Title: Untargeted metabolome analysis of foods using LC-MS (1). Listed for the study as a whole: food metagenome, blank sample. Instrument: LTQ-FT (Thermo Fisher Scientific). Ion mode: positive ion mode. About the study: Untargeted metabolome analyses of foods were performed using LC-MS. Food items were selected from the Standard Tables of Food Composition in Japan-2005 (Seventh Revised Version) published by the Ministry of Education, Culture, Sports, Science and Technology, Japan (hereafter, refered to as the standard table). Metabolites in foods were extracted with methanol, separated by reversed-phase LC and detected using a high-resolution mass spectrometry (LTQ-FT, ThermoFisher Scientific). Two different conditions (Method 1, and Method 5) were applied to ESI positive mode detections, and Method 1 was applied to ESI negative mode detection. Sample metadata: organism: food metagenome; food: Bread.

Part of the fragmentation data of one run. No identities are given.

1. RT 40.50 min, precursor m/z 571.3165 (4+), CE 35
strong (>30%): 653.136 686.095
medium (5-30%): 228.104 647.232
weak (<5%): 327.157 679.651 680.374 722.996 728.709 1934.626 1962.095 1975.482 1978.188 1987.809 1995.557

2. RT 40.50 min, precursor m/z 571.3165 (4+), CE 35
strong (>30%): 653.028 686.089
medium (5-30%): 1932.198 1978.548 1982.635 1996.645
weak (<5%): 228.013 327.108 490.182 548.699 560.008 561.751 646.966 654.042 680.451 719.157 723.093 914.826 1810.625 1872.603 1890.765 1948.070 1954.290 1970.246 1970.887 1977.865 1984.783 1999.704

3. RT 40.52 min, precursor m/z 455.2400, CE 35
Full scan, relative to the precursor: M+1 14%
strong (>30%): 204.051 292.247 308.264 437.311
medium (5-30%): 146.952 205.136 234.128 275.203 290.314 293.320 309.353 436.331 438.349
weak (<5%): 163.070 221.085 276.252 291.289 318.203

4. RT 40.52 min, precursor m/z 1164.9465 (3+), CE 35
strong (>30%): 987.550 1017.641 1253.825 1408.510
medium (5-30%): 551.549 678.392 777.055 889.519 899.354 963.039 963.709 988.619 1018.799 1086.426 1110.237 1147.820 1204.352 1238.751 1242.839 1302.816 1356.884 1359.131 1471.571 1472.431 1489.682 1536.624 1568.746 1569.702 1600.358 1916.166 1924.812 1963.546 1984.190 1992.507 1998.156
weak (<5%): 1956.069

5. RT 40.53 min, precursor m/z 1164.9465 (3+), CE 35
strong (>30%): 963.062 987.448 1253.673 1408.282 1915.467 1954.217
medium (5-30%): 551.427 1017.609 1058.531 1075.566 1086.538 1105.840 1110.182 1110.949 1124.439 1151.748 1153.751 1242.977 1257.963 1263.718 1275.134 1358.848 1471.562 1489.633 1568.847 1600.411 1887.715 1934.498 1941.100 1943.393 1965.322 1979.495 1983.128 1984.849 1990.415 1998.476

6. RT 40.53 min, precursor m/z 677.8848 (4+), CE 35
strong (>30%): 572.991 639.899 646.676 649.621 813.949 852.867 865.998
medium (5-30%): 543.365 578.305 583.700 596.624 629.199 642.691 650.852 660.031 662.881 666.174 667.911 669.168 714.148 746.682 755.227 756.453 757.877 773.620 777.656 778.704 782.540 790.570 810.599 814.702 853.906 863.796 953.734 969.168 1967.413

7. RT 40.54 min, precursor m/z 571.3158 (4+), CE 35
strong (>30%): 653.148 686.137
medium (5-30%): 647.180 1978.174
weak (<5%): 228.143 327.143 542.504 562.354 680.218 723.089 729.016 1960.541 1965.551 1966.831 1973.429 1976.766 1988.122 1997.458

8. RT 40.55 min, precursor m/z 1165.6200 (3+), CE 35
strong (>30%): 987.514 1017.639 1253.919 1408.568 1961.962
medium (5-30%): 551.520 678.189 679.210 963.252 988.567 1110.032 1140.338 1147.190 1148.193 1204.385 1238.706 1242.706 1245.239 1356.718 1358.673 1472.131 1472.966 1489.692 1536.672 1568.695 1569.901 1600.563 1887.382 1920.884 1984.517 1987.803 1998.830 1999.808
weak (<5%): 1018.815 1086.562 1924.624

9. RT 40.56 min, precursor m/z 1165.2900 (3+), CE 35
strong (>30%): 963.247 987.533 1017.819 1109.931 1253.660 1358.868 1408.330 1568.683 1902.211 1906.011 1995.893
medium (5-30%): 551.564 678.433 835.008 899.189 908.368 1147.533 1149.822 1204.271 1238.455 1299.402 1332.209 1399.397 1471.546 1600.341 1697.008 1888.190 1936.539 1939.284 1947.573 1956.112 1970.034 1975.292 1982.661 1984.711 1990.880

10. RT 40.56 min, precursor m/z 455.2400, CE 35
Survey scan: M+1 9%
strong (>30%): 204.105 292.209 308.250 437.318
medium (5-30%): 147.024 205.154 221.110 234.104 275.261 290.291 293.207 309.246 436.328 438.242
weak (<5%): 172.126 274.257 276.254 318.352

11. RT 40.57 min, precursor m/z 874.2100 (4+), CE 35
strong (>30%): 1997.686
medium (5-30%): 836.171 987.614 1994.059 1996.140
weak (<5%): 1109.065 1253.703 1840.885 1909.184 1925.437 1932.714 1978.581 1985.094

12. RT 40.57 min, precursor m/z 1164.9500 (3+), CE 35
strong (>30%): 1960.923 1981.736 1994.181
medium (5-30%): 1910.217 1935.533 1983.684 1984.798 1992.310 1995.800
weak (<5%): 953.555 963.331 987.549 1358.852 1568.910 1801.534 1851.565 1897.070 1927.208 1948.775 1954.028 1964.093 1973.541 1987.942 1995.142 1999.587

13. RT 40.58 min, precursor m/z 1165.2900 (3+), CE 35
strong (>30%): 1946.914 1999.044
medium (5-30%): 899.092 987.519 1017.737 1253.682 1358.801 1408.334 1471.637 1825.158 1948.503 1962.640 1970.704
weak (<5%): 551.371 835.018 963.216 1075.553 1086.628 1110.020 1147.027 1204.164 1238.640 1356.797 1472.376 1489.832 1568.634 1590.686 1798.761 1896.931 1950.955 1974.339 1978.174 1984.374 1992.817 1995.196 1999.666

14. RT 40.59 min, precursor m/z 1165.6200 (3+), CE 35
strong (>30%): 987.510 1253.818 1472.050
medium (5-30%): 551.400 678.353 835.175 889.595 908.265 963.071 988.598 1017.656 1018.551 1109.990 1140.238 1204.353 1238.513 1356.940 1358.987 1408.523 1472.837 1489.656 1568.791 1569.849 1600.579 1857.280 1886.967 1896.246 1913.906 1917.508 1923.811 1925.837 1933.404 1965.005 1980.575 1991.985 1998.836

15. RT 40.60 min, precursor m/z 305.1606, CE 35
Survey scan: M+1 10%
strong (>30%): 111.929

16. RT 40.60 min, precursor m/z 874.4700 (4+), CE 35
strong (>30%): 836.322 987.503
medium (5-30%): 509.432 820.187 822.452 829.819 832.816 837.830 855.248 939.301 963.121 988.587 1024.783 1067.560 1109.322 1110.272 1204.318 1253.806 1254.528 1904.992 1919.039 1935.642 1942.551 1957.395 1974.902 1990.084 1992.492
weak (<5%): 829.003 847.740 848.775 851.958 856.577 906.324 951.226 1390.417 1408.271

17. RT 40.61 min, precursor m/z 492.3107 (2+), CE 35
strong (>30%): 227.033 628.465 757.520 758.555
medium (5-30%): 199.171 356.218 370.454 379.302 427.394 481.760 483.196 608.546 629.543 739.442 781.434 852.543
weak (<5%): 203.018 328.237 331.292 357.355 361.325 426.681 435.900 445.489 469.614 474.194 477.740 505.627 554.453 564.404 575.832 588.154 609.354 653.335 740.506 853.617

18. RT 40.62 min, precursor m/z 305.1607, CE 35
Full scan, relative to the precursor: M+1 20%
strong (>30%): 111.944
weak (<5%): 194.095 262.820 287.174

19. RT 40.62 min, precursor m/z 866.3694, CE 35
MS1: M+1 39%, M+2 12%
strong (>30%): 517.281 662.373
medium (5-30%): 573.179 644.470 680.405 785.845 848.426 851.211 852.606 855.065
weak (<5%): 313.217 411.346 428.291 460.204 478.038 527.583 535.528 591.258 682.498 683.799 714.246 723.535 753.590 786.640 791.723 797.707 804.263 822.311 823.010 826.496 827.972 830.816 835.979 841.112 845.604 855.871

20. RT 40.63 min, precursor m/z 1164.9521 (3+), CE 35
strong (>30%): 963.294 987.537 1017.659 1253.715 1254.467 1408.883 1472.003 1942.905
medium (5-30%): 551.516 678.382 889.599 899.256 988.697 1018.735 1069.382 1110.076 1126.240 1139.744 1238.783 1242.746 1245.309 1356.721 1358.737 1408.060 1463.145 1472.981 1489.734 1536.680 1568.692 1569.665 1600.864 1836.426 1875.565 1939.334 1990.755 1994.964

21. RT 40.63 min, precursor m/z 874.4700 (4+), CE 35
strong (>30%): 836.405 987.517 1253.958 1926.405 1984.861 1986.121
medium (5-30%): 777.661 802.943 803.644 827.102 831.790 832.870 846.225 856.035 939.547 946.905 963.097 968.854 981.964 1035.139 1067.692 1109.250 1110.225 1204.772 1491.053 1800.895 1949.621 1952.451 1971.538 1972.498 1987.502 1988.328 1998.575
weak (<5%): 822.630 838.633 1997.869

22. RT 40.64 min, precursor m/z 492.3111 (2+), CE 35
strong (>30%): 628.457 757.516
medium (5-30%): 199.078 227.012 356.191 426.704 608.476 629.520 739.558 758.500 781.530 852.463
weak (<5%): 357.279 379.282 412.959 469.431 471.128 473.767 475.250 477.300 480.923 483.531 541.340 550.574 577.706 606.712 640.957 740.522 834.590 870.903

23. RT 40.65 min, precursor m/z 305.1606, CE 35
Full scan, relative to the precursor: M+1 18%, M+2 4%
strong (>30%): 111.918
weak (<5%): 194.021 288.077 296.362

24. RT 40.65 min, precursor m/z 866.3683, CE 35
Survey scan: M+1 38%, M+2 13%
strong (>30%): 517.275 662.352
medium (5-30%): 428.456 573.145 644.337 680.444 848.270 852.995
weak (<5%): 313.159 591.385 626.315 785.484 792.288 797.932 799.626 829.892 830.697 831.536 834.025 842.656 849.630 851.592 853.969 854.638

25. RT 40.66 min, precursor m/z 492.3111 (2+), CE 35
strong (>30%): 227.065 628.464 757.441
medium (5-30%): 199.110 356.220 435.899 474.220 608.559 629.515 653.455 739.574 758.549 781.424 852.602 853.774
weak (<5%): 331.283 338.278 361.169 370.237 375.177 400.233 426.796 431.722 456.319 469.463 470.447 480.447 483.393 549.445 577.523 580.825 590.688 679.617 740.489 834.525 870.440

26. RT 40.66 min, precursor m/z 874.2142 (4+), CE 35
strong (>30%): 826.249 835.753 836.417 860.412 1908.006 1946.062 1960.507 1964.168 1970.897 1972.587 1978.093 1996.449
medium (5-30%): 774.428 781.814 829.652 837.796 840.637 843.301 852.570 854.704 855.842 945.292 967.376 973.397 977.433 987.474 1001.294 1043.741 1075.156 1116.373 1847.083 1861.032 1940.321 1981.843 1987.829 1999.233

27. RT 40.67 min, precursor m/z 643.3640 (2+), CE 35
strong (>30%): 537.380
medium (5-30%): 606.219 625.448 630.772 634.342 680.477 708.589 731.291 800.290 818.476 865.566 978.621 1073.593 1079.540
weak (<5%): 421.355 468.215 528.267 540.343 552.415 559.812 568.913 623.745 628.439 629.477 631.727 674.517 716.900 722.492 737.104 738.529 743.704 767.223 819.347 847.373 854.793 1136.644

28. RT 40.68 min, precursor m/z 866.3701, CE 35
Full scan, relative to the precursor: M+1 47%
strong (>30%): 517.296 662.307
medium (5-30%): 428.253 573.232 591.282 644.279 680.468 848.334
weak (<5%): 313.131 481.282 499.338 555.217 830.260 842.452 851.777 853.439

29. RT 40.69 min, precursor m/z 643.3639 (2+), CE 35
strong (>30%): 537.414
medium (5-30%): 540.405 569.010 606.557 625.541 680.520 731.148 800.325 818.803 978.617 1073.491 1079.639
weak (<5%): 526.329 528.396 552.522 593.809 607.232 612.380 624.662 632.221 634.550 653.466 734.455 737.426 738.792 767.574 847.546 865.507 979.587 1080.647 1136.754

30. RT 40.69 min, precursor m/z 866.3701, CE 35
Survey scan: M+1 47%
strong (>30%): 517.287 518.389 662.284 663.393
medium (5-30%): 313.096 547.025 556.243 591.095 644.400 645.388 680.428 681.289 764.195 788.587 790.051 809.785 817.164 834.637 842.304 849.332 853.020
weak (<5%): 396.337 428.072 476.529 477.928 499.322 555.315 566.526 574.281 626.234 658.472 670.539 685.631 772.970 786.335 838.729

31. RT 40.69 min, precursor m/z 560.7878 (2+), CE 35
strong (>30%): 476.930 805.477 806.594
medium (5-30%): 316.073 333.317 403.470 468.140 480.396 525.515 542.339 549.585 551.927 552.676 599.997 641.402 788.787 845.421 952.532 953.666 973.558 974.688
weak (<5%): 245.140 481.269 496.642 499.925 526.579 531.501 535.827 544.468 579.545 623.375 673.782 676.788 690.716 787.994 846.283

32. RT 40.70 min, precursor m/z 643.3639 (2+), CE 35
strong (>30%): 537.529
medium (5-30%): 606.394 625.612 708.631 978.560 1073.589 1079.554
weak (<5%): 421.214 528.563 538.508 540.337 552.254 568.985 634.251 635.216 680.448 717.441 731.160 734.482 738.726 767.449 799.883 800.677 819.135 865.462 979.645 1074.499 1080.615 1136.773

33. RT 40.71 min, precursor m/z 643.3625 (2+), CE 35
strong (>30%): 537.379
medium (5-30%): 537.993 540.373 606.416 634.207 680.303 731.297 734.478 978.594 1073.635 1079.589
weak (<5%): 528.601 552.355 568.821 625.501 631.231 704.972 708.671 738.619 800.253 847.523 865.497

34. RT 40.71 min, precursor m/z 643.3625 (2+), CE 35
strong (>30%): 537.506
medium (5-30%): 540.533 625.575 634.586 800.533 978.570 1073.533 1079.573 1080.537
weak (<5%): 308.185 421.189 528.569 538.445 552.216 568.810 606.529 631.648 633.886 680.359 708.810 734.455 799.772 818.756 865.443 979.679 1074.624

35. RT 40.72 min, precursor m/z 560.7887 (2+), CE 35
strong (>30%): 477.013 805.449
medium (5-30%): 316.149 333.157 403.587 480.483 524.780 525.565 541.104 543.353 552.030 641.401 671.191 760.226 788.449 789.399 806.466 845.385 846.454 952.535 953.467 973.472 974.678
weak (<5%): 244.886 481.386 531.617 535.146 537.904 542.288 579.093 580.064 580.946 638.742 642.430 708.508 717.884

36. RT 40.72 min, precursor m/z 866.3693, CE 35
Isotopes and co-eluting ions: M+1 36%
strong (>30%): 517.260 518.398 662.341 663.389
medium (5-30%): 428.215 573.163 574.191 644.284 645.384 680.454 681.487 821.543 842.960 848.209 849.309 850.748 852.050 853.310
weak (<5%): 313.108 592.517 626.656 687.576 747.106 791.252 800.730 818.570 825.427 828.365 831.326 832.452 835.095 839.665 841.958 845.533 853.974 855.000

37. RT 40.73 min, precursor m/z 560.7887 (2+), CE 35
strong (>30%): 476.944 525.659 805.495 806.555
medium (5-30%): 316.188 333.257 403.554 478.072 480.423 542.338 543.318 552.077 552.890 578.659 579.409 600.289 613.826 620.641 641.444 642.336 787.659 788.453 789.491 807.446 845.459 846.499 952.557 953.528 973.402 974.416
weak (<5%): 227.101 649.072 653.671 708.320 726.088 954.650

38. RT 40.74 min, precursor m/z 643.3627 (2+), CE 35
strong (>30%): 537.563
medium (5-30%): 540.460 625.748 680.376 708.833 731.215 978.613 1073.598 1074.762 1079.555
weak (<5%): 528.691 531.678 538.443 552.289 569.021 606.306 634.652 734.451 800.189 819.163 865.533 1080.561

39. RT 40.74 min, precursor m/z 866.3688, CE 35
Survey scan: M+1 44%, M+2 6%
strong (>30%): 517.332 518.271 662.339 663.374 849.195
medium (5-30%): 313.228 428.143 429.144 448.291 574.154 591.536 644.316 645.320 680.474 681.389 684.629 711.515 738.760 768.801 777.012 791.232 812.589 818.329 820.308 831.444 835.069 836.099 844.819 845.426 846.288 850.090 852.587 853.557 856.158
weak (<5%): 285.194 769.620

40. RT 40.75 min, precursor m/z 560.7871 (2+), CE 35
strong (>30%): 476.994 525.520 805.478
medium (5-30%): 316.169 333.251 385.596 403.607 480.253 531.053 542.212 542.975 551.856 622.122 625.729 641.612 642.303 643.472 674.747 676.193 679.523 708.413 725.225 788.571 806.496 845.457 952.552 953.364 973.288 973.940 974.586
weak (<5%): 247.189 531.874 548.801 580.574 729.477 846.431
